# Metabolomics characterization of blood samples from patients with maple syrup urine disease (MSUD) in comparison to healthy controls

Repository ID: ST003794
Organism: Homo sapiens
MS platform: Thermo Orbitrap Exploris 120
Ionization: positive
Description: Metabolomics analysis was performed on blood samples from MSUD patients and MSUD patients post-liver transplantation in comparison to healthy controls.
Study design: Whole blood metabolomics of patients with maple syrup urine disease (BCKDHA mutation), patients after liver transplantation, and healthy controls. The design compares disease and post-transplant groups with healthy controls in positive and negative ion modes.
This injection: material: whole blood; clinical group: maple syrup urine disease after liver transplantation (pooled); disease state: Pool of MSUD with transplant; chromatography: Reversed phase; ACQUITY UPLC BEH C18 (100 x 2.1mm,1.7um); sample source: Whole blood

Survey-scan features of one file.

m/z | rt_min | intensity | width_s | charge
79.0179 | 0.03 | 1.7e6 | 5 | -
159.9692 | 0.06 | 4.4e6 | 5 | 1
118.9428 | 0.07 | 2.0e6 | 6 | 1
136.9533 | 0.07 | 1.6e6 | 6 | 1
141.9587 | 0.08 | 6.8e6 | 6 | -
141.9587 | 0.20 | 2.5e6 | 1 | -
184.9855 | 0.20 | 1.7e6 | 2 | -
184.9855 | 0.24 | 1.7e6 | 5 | -
135.9455 | 0.27 | 1.7e6 | 7 | -
87.0806 | 0.28 | 1.6e6 | 2 | -
141.9587 | 0.29 | 2.1e6 | 7 | -
87.0806 | 0.30 | 1.6e6 | 1 | -
158.9614 | 0.34 | 2.6e6 | 14 | -
135.9455 | 0.34 | 1.7e6 | 6 | 1
87.0806 | 0.37 | 1.6e6 | 7 | -
93.6020 | 0.37 | 1.9e6 | 4 | -
85.0887 | 0.37 | 1.7e6 | 3 | -
102.9705 | 0.38 | 1.7e6 | 9 | -
90.5260 | 0.39 | 3.3e6 | 1 | -
200.9725 | 0.39 | 2.3e6 | 3 | -
146.1652 | 0.39 | 1.4e7 | 4 | 1
123.0140 | 0.39 | 8.5e6 | 1 | -
88.9905 | 0.39 | 3.2e6 | 1 | -
166.9863 | 0.39 | 2.2e6 | 1 | -
105.0035 | 0.40 | 6.9e7 | 1 | 1
86.9929 | 0.40 | 2.7e7 | 1 | -
84.9599 | 0.40 | 2.4e7 | 1 | -
203.2230 | 0.40 | 1.5e7 | 3 | 1
84.9599 | 0.40 | 2.7e7 | 1 | 1
106.0044 | 0.40 | 8.9e6 | 1 | -
174.0247 | 0.40 | 2.0e6 | 2 | -
102.9705 | 0.41 | 2.1e7 | 3 | -
125.9864 | 0.41 | 1.2e7 | 2 | 1
202.0777 | 0.41 | 1.7e6 | 8 | -
79.0179 | 0.41 | 1.1e7 | 3 | -
90.5260 | 0.41 | 5.0e6 | 2 | -
70.0125 | 0.41 | 3.6e6 | 2 | -
166.9863 | 0.41 | 3.5e6 | 2 | -
151.0353 | 0.41 | 3.1e6 | 3 | 1
88.0233 | 0.41 | 2.5e6 | 3 | -
